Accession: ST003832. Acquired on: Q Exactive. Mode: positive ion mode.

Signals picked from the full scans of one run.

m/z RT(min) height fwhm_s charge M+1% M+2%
409.076 6.10 8.5e4 21 - - -
102.058 6.10 8.3e4 10 - - -
130.065 6.10 7.5e4 18 - - -
111.059 6.10 7.2e4 16 - - -
354.102 6.10 6.7e4 21 - - -
320.078 6.10 6.7e4 25 - - -
77.027 6.10 6.5e4 21 - - -
137.059 6.10 6.2e4 33 - - -
485.124 6.10 5.5e4 12 - - -
126.074 6.10 5.1e4 13 - - -
137.045 6.12 4.8e5 24 - - -
590.173 6.12 1.8e5 40 1 34 -
157.079 6.12 1.2e5 21 - - -
182.190 6.12 1.1e5 31 - - -
129.077 6.12 1.0e5 40 - - -
132.077 6.12 9.4e4 9 - - -
213.087 6.12 9.2e4 30 - - -
576.157 6.12 7.7e4 33 - - -
486.108 6.12 7.4e4 22 - - -
231.124 6.12 7.3e4 83 - - -
118.050 6.12 7.1e4 81 - - -
170.118 6.12 7.1e4 40 - - -
534.132 6.12 6.8e4 19 - - -
709.230 6.12 6.7e4 28 - - -
106.049 6.12 6.4e4 9 - - -
284.294 6.12 5.8e4 39 - - -
160.097 6.12 5.7e4 39 - - -
259.020 6.12 5.6e4 12 - - -
528.118 6.12 5.5e4 18 - - -
512.141 6.15 4.1e5 39 1 22 -
205.082 6.15 3.3e5 75 - - -
157.072 6.15 3.0e5 22 - - -
408.113 6.15 2.7e5 61 - - -
558.146 6.15 2.4e5 40 1 49 -
572.162 6.15 2.0e5 40 1 28 -
249.119 6.15 1.6e5 39 - - -
186.076 6.15 1.6e5 106 - - -
151.058 6.15 1.3e5 21 - - -
540.137 6.15 1.2e5 28 - - -
548.148 6.15 8.3e4 30 - - -
232.093 6.15 8.3e4 87 - - -
115.123 6.15 8.1e4 72 - - -
99.055 6.15 7.7e4 12 - - -
218.085 6.15 5.0e4 12 - - -
164.067 6.15 5.0e4 39 - - -
90.055 6.17 3.3e5 30 - - -
84.044 6.17 3.3e5 39 - - -
72.044 6.17 2.5e5 34 - - -
311.108 6.17 1.6e5 46 - - -
107.065 6.17 1.5e5 21 - - -
444.119 6.17 1.1e5 27 - - -
74.060 6.17 1.1e5 48 - - -
285.125 6.17 8.7e4 21 - - -
237.196 6.17 6.9e4 41 - - -
144.085 6.17 6.7e4 33 - - -
120.100 6.17 5.1e4 16 - - -
120.031 6.17 4.0e4 12 - - -
498.126 6.19 3.8e5 64 1 19 -
529.154 6.19 1.9e5 30 - - -
232.081 6.19 1.9e5 57 - - -
172.116 6.19 1.4e5 178 - - -
185.056 6.19 1.4e5 31 - - -
275.074 6.19 1.1e5 43 - - -
511.144 6.19 9.9e4 28 - - -
199.071 6.19 8.5e4 45 - - -
152.047 6.19 5.6e4 22 - - -
460.073 6.19 5.0e4 33 - - -
160.133 6.19 4.9e4 6 - - -
160.060 6.19 4.2e4 21 - - -
119.082 6.27 3.4e5 40 - - -
327.103 6.27 9.5e4 46 - - -
497.128 6.27 9.2e4 52 - - -
244.092 6.27 8.6e4 19 - - -
394.097 6.27 8.4e4 48 - - -
257.113 6.27 4.1e4 16 - - -
204.087 6.29 3.5e5 55 - - -
341.155 6.29 9.1e4 46 - - -
331.153 6.29 5.6e4 27 - - -
531.167 6.29 4.9e4 24 - - -
120.070 6.29 4.5e4 15 - - -
376.086 6.29 4.1e4 27 - - -
336.109 6.29 4.0e4 26 - - -
612.155 6.32 7.5e4 37 - - -
427.100 6.34 5.8e4 12 - - -
438.123 6.37 1.2e5 37 - - -
587.221 6.37 1.0e5 34 - - -
128.143 6.37 9.1e4 31 - - -
128.071 6.37 8.1e4 25 - - -
244.079 6.37 7.1e4 57 - - -
170.045 6.37 5.3e4 14 - - -
541.192 6.37 5.2e4 33 - - -
383.118 6.37 5.1e4 30 - - -
509.071 6.37 4.3e4 13 - - -
174.076 6.39 1.3e5 25 - - -
383.092 6.39 8.5e4 15 - - -
474.089 6.39 5.8e4 41 - - -
176.055 6.39 4.4e4 23 - - -
274.067 6.44 6.7e4 23 - - -
412.108 6.47 2.6e5 54 - - -
113.107 6.47 7.4e4 24 - - -
236.149 6.47 6.8e4 20 - - -
326.108 6.47 4.2e4 33 - - -
386.074 6.47 4.0e4 12 - - -
319.065 6.49 1.5e5 49 - - -
90.091 6.49 1.2e5 32 - - -
189.051 6.49 6.0e4 27 - - -
478.155 6.49 5.0e4 47 - - -
341.047 6.49 4.0e4 18 - - -
434.092 6.52 1.1e5 33 - - -
121.084 6.52 5.9e4 32 - - -
201.051 6.52 4.1e4 21 - - -
128.034 6.54 8.9e4 20 - - -
134.081 6.54 6.3e4 23 - - -
146.045 6.57 4.7e5 20 - - -
180.050 6.57 1.0e5 18 - - -
247.042 6.57 7.6e4 45 - - -
198.160 6.57 4.2e4 17 - - -
586.200 6.57 4.0e4 18 - - -
398.098 6.59 8.7e4 78 - - -
427.166 6.59 5.0e4 23 - - -
242.100 6.59 5.0e4 18 - - -
229.154 6.59 4.3e4 30 - - -
115.050 6.62 4.5e5 6 - - -
191.066 6.62 4.2e5 60 - - -
293.097 6.62 3.4e5 6 - - -
221.113 6.62 2.9e5 15 - - -
294.081 6.62 2.4e5 8 - - -
251.087 6.62 1.9e5 6 - - -
166.071 6.62 1.7e5 61 - - -
240.071 6.62 1.7e5 24 - - -
428.084 6.62 1.7e5 6 - - -
410.073 6.62 1.7e5 8 - - -
203.066 6.62 1.5e5 8 - - -
276.071 6.62 1.2e5 9 - - -
234.080 6.62 1.2e5 8 - - -
132.077 6.62 1.1e5 12 - - -
249.108 6.62 1.0e5 17 - - -
143.045 6.62 1.0e5 12 - - -
321.092 6.62 9.4e4 12 - - -
427.100 6.62 6.3e4 11 - - -
260.076 6.62 5.8e4 27 - - -
175.071 6.62 4.7e4 27 - - -
173.165 6.62 4.4e4 21 - - -
148.097 6.62 4.4e4 32 - - -
209.077 6.64 3.5e5 58 - - -
202.082 6.64 1.2e5 21 - - -
208.045 6.64 5.9e4 44 - - -
245.027 6.67 3.1e5 23 - - -
214.032 6.67 2.9e5 41 - - -
202.119 6.67 1.3e5 32 - - -
236.076 6.67 9.5e4 75 - - -
261.000 6.67 8.3e4 23 - - -
311.037 6.67 7.7e4 23 - - -
205.034 6.67 5.0e4 21 - - -
154.072 6.69 1.2e5 39 - - -
267.008 6.72 2.5e5 39 - - -
230.027 6.72 2.1e5 44 - - -
162.998 6.72 7.9e4 27 - - -
203.139 6.75 4.6e5 21 1 12 -
195.038 6.75 2.0e5 17 - - -
301.077 6.75 1.7e5 20 - - -
231.109 6.75 1.6e5 23 - - -
304.150 6.75 1.1e5 18 - - -
190.082 6.75 8.6e4 17 - - -
125.035 6.75 6.4e4 24 - - -
454.061 6.75 5.4e4 23 - - -
282.982 6.75 4.2e4 30 - - -
250.051 6.75 4.0e4 21 - - -
292.113 6.77 2.6e5 21 - - -
347.108 6.77 1.3e5 27 1 33 -
230.006 6.77 4.6e4 26 - - -
229.082 6.77 4.5e4 24 - - -
311.167 6.77 4.4e4 20 - - -
157.170 6.80 6.5e4 39 - - -
246.108 6.80 5.0e4 38 - - -
410.129 6.80 4.8e4 18 - - -
197.092 6.80 4.2e4 17 - - -
167.082 6.80 4.2e4 33 - - -
400.053 6.85 2.2e5 53 - - -
234.076 6.85 1.8e5 54 - - -
455.057 6.85 1.7e5 45 - - -
163.071 6.85 1.3e5 18 - - -
349.104 6.85 1.3e5 20 - - -
417.023 6.85 1.1e5 48 - - -
296.148 6.85 8.0e4 12 - - -
412.147 6.85 7.8e4 11 - - -
406.134 6.85 7.7e4 12 - - -
339.150 6.85 6.7e4 20 - - -
325.123 6.85 5.7e4 14 - - -
430.125 6.85 5.4e4 59 - - -
159.113 6.85 4.1e4 21 - - -
123.097 6.87 1.7e5 17 - - -
496.147 6.87 1.2e5 20 - - -
315.143 6.87 9.5e4 11 - - -
290.134 6.87 8.5e4 15 - - -
852.178 6.87 5.6e4 15 - - -
533.191 6.87 5.1e4 8 - - -
118.082 6.87 4.6e4 18 - - -
528.173 6.90 1.9e5 12 - - -
423.031 6.90 1.8e5 51 - - -
194.118 6.90 1.8e5 54 - - -
534.187 6.90 1.8e5 12 - - -
466.119 6.90 1.1e5 61 - - -
309.129 6.90 1.0e5 12 - - -
306.099 6.90 7.9e4 23 - - -
470.152 6.90 6.3e4 12 - - -
464.140 6.90 6.2e4 9 - - -
517.180 6.90 4.3e4 39 - - -
435.080 6.90 4.3e4 26 - - -
88.112 6.92 4.5e5 27 - - -
367.093 6.92 1.5e5 29 - - -
502.160 6.92 1.1e5 17 - - -
516.176 6.92 7.3e4 14 - - -
457.303 6.92 6.3e4 72 - - -
281.098 6.92 5.0e4 30 - - -
184.144 6.95 6.0e4 14 - - -
471.031 6.95 5.8e4 32 - - -
157.134 6.95 5.5e4 20 - - -
448.053 6.95 4.5e4 20 - - -
332.133 6.95 4.2e4 18 - - -
288.203 6.97 6.3e4 23 - - -
190.050 6.97 5.3e4 59 - - -
404.118 7.00 1.9e5 12 - - -
146.165 7.00 9.6e4 30 - - -
177.088 7.00 9.2e4 24 - - -
289.102 7.00 8.8e4 37 - - -
413.140 7.00 8.3e4 18 - - -
601.334 7.00 6.5e4 29 - - -
439.005 7.00 5.1e4 42 - - -
208.075 7.00 5.1e4 39 - - -
152.048 7.00 4.2e4 35 - - -
188.114 7.00 4.0e4 18 - - -
495.174 7.02 3.5e5 29 - - -
219.097 7.02 3.5e5 25 - - -
270.148 7.02 2.9e5 29 - - -
527.201 7.02 2.9e5 23 1 20 -
226.122 7.02 2.5e5 24 - - -
117.068 7.02 2.3e5 6 - - -
288.118 7.02 2.1e5 22 - - -
176.139 7.02 2.0e5 33 - - -
173.201 7.02 1.9e5 75 - - -
161.165 7.02 1.9e5 26 - - -
162.009 7.02 1.6e5 111 - - -
461.358 7.02 1.5e5 60 1 25 -
129.102 7.02 1.4e5 158 - - -
469.147 7.02 1.3e5 32 - - -
509.189 7.02 1.2e5 16 - - -
245.124 7.02 1.0e5 21 - - -
494.177 7.02 9.8e4 30 - - -
174.998 7.02 9.4e4 21 - - -
116.080 7.02 8.7e4 24 - - -
164.007 7.02 7.9e4 121 - - -
255.008 7.02 7.6e4 24 - - -
526.204 7.02 7.1e4 18 - - -
168.077 7.02 6.7e4 26 - - -
179.035 7.02 6.0e4 17 - - -
186.124 7.02 5.3e4 56 - - -
164.092 7.02 4.9e4 18 - - -
302.243 7.02 4.2e4 17 - - -
286.248 7.02 4.2e4 30 - - -
261.071 7.05 1.9e5 69 - - -
124.024 7.05 1.4e5 41 - - -
331.063 7.05 1.2e5 53 - - -
222.055 7.05 1.0e5 27 - - -
199.001 7.05 8.7e4 36 - - -
159.186 7.05 5.6e4 42 - - -
209.003 7.05 5.2e4 15 - - -
422.035 7.05 4.7e4 47 - - -
501.063 7.07 3.2e5 22 - - -
167.048 7.07 1.5e5 39 - - -
116.057 7.07 9.3e4 7 - - -
183.061 7.07 6.8e4 38 - - -
500.066 7.07 6.5e4 27 - - -
214.099 7.07 3.9e4 36 - - -
206.077 7.10 3.4e5 36 - - -
116.076 7.10 3.1e5 16 - - -
573.205 7.10 2.7e5 16 1 21 -
205.118 7.10 2.4e5 18 - - -
525.161 7.10 2.1e5 16 - - -
116.063 7.10 2.0e5 7 - - -
334.160 7.10 1.9e5 16 - - -
116.064 7.10 1.4e5 18 - - -
507.150 7.10 1.1e5 16 - - -
517.037 7.10 9.6e4 21 - - -
555.193 7.10 9.5e4 13 - - -
532.171 7.10 9.4e4 19 - - -
562.181 7.10 6.7e4 25 - - -
468.151 7.10 6.6e4 25 - - -
213.160 7.10 6.5e4 81 - - -
101.107 7.10 6.3e4 21 - - -
239.087 7.10 6.1e4 16 - - -
556.167 7.10 5.6e4 10 - - -
366.050 7.10 5.3e4 15 - - -
580.192 7.10 4.4e4 13 - - -
294.132 7.10 4.2e4 10 - - -
329.097 7.10 4.1e4 20 - - -
327.158 7.12 3.8e5 21 1 16 -
117.068 7.12 3.5e5 18 - - -
424.144 7.12 3.5e5 21 1 16 -
478.084 7.12 2.5e5 25 - - -
304.150 7.12 2.4e5 16 - - -
493.132 7.12 2.0e5 16 - - -
560.165 7.12 1.8e5 19 - - -
228.086 7.12 1.2e5 15 - - -
578.176 7.12 1.2e5 18 - - -
158.092 7.12 1.2e5 16 - - -
258.108 7.12 8.8e4 30 - - -
434.129 7.12 8.2e4 19 - - -
496.177 7.12 8.1e4 26 - - -
691.219 7.12 8.0e4 12 - - -
514.159 7.12 8.0e4 42 - - -
437.121 7.12 7.4e4 27 - - -
354.202 7.12 7.3e4 33 - - -
600.158 7.12 7.2e4 10 - - -
608.198 7.12 7.1e4 9 - - -
610.117 7.12 6.9e4 13 - - -
495.115 7.12 6.1e4 34 - - -
237.148 7.12 6.0e4 10 - - -
572.209 7.12 5.6e4 18 - - -
430.158 7.12 5.5e4 16 - - -
576.134 7.12 5.3e4 10 - - -
537.144 7.12 5.3e4 15 - - -
198.087 7.12 5.2e4 24 - - -
481.086 7.12 5.2e4 15 - - -
160.133 7.12 4.8e4 44 - - -
170.081 7.12 4.4e4 9 - - -
594.145 7.15 4.4e5 13 1 27 -
157.097 7.15 3.4e5 25 - - -
553.154 7.15 3.0e5 16 - - -
693.239 7.15 2.7e5 12 1 21 -
283.132 7.15 2.6e5 24 - - -
609.194 7.15 2.5e5 13 1 24 -
686.227 7.15 2.3e5 13 - - -
181.028 7.15 2.0e5 35 - - -
219.019 7.15 1.7e5 18 - - -
669.215 7.15 1.6e5 12 1 36 -
231.134 7.15 1.4e5 15 - - -
593.147 7.15 1.2e5 16 - - -
440.139 7.15 1.1e5 18 - - -
477.044 7.15 9.2e4 24 - - -
641.220 7.15 9.1e4 15 - - -
542.153 7.15 8.8e4 31 - - -
344.145 7.15 8.6e4 15 - - -
221.017 7.15 8.0e4 12 - - -
675.227 7.15 8.0e4 9 - - -
333.172 7.15 7.6e4 16 - - -
692.242 7.15 7.1e4 7 - - -
163.111 7.15 5.7e4 18 - - -
668.218 7.15 4.6e4 9 - - -
457.119 7.17 4.4e5 21 1 20 -
461.070 7.17 4.0e5 24 1 22 -
373.171 7.17 1.7e5 12 - - -
571.164 7.17 1.6e5 16 - - -
500.144 7.17 1.4e5 19 - - -
512.161 7.17 1.3e5 19 - - -
615.207 7.17 8.0e4 12 - - -
570.182 7.17 7.6e4 13 - - -
376.134 7.17 7.3e4 22 - - -
535.145 7.17 6.2e4 12 - - -
310.113 7.17 5.3e4 22 - - -
502.067 7.17 4.9e4 16 - - -
174.124 7.17 4.8e4 15 - - -
184.060 7.17 4.6e4 24 - - -
536.142 7.20 2.2e5 15 - - -
497.142 7.20 1.7e5 16 - - -
426.104 7.20 1.1e5 21 - - -
166.051 7.20 1.1e5 34 - - -
481.115 7.20 9.3e4 13 - - -
116.039 7.20 7.8e4 9 - - -
140.002 7.20 7.2e4 44 - - -
492.151 7.20 7.1e4 18 - - -
193.083 7.20 6.6e4 15 - - -
350.088 7.20 6.0e4 16 - - -
184.072 7.20 5.7e4 12 - - -
367.134 7.20 5.0e4 21 - - -
421.145 7.20 4.9e4 21 - - -
116.105 7.22 3.6e5 16 - - -
655.200 7.22 2.4e5 13 1 25 -
480.085 7.22 1.7e5 25 - - -
437.108 7.22 1.5e5 22 - - -
191.102 7.22 1.3e5 16 - - -
562.118 7.22 1.0e5 15 - - -
517.172 7.22 9.6e4 19 - - -
177.160 7.22 7.1e4 36 - - -
524.141 7.22 6.4e4 21 - - -
332.078 7.22 6.2e4 16 - - -
654.203 7.22 5.9e4 9 - - -
238.128 7.22 5.9e4 15 - - -
121.087 7.22 5.9e4 24 - - -
559.168 7.22 5.6e4 12 - - -
233.046 7.22 5.5e4 22 - - -
420.094 7.22 5.4e4 16 - - -
292.102 7.22 5.2e4 16 - - -
309.040 7.22 5.1e4 29 - - -
187.108 7.25 2.7e5 22 - - -
207.062 7.25 2.4e5 18 - - -
493.148 7.25 2.0e5 19 1 32 -
522.126 7.25 1.8e5 18 - - -
465.152 7.25 1.3e5 16 - - -
491.152 7.25 6.8e4 21 - - -
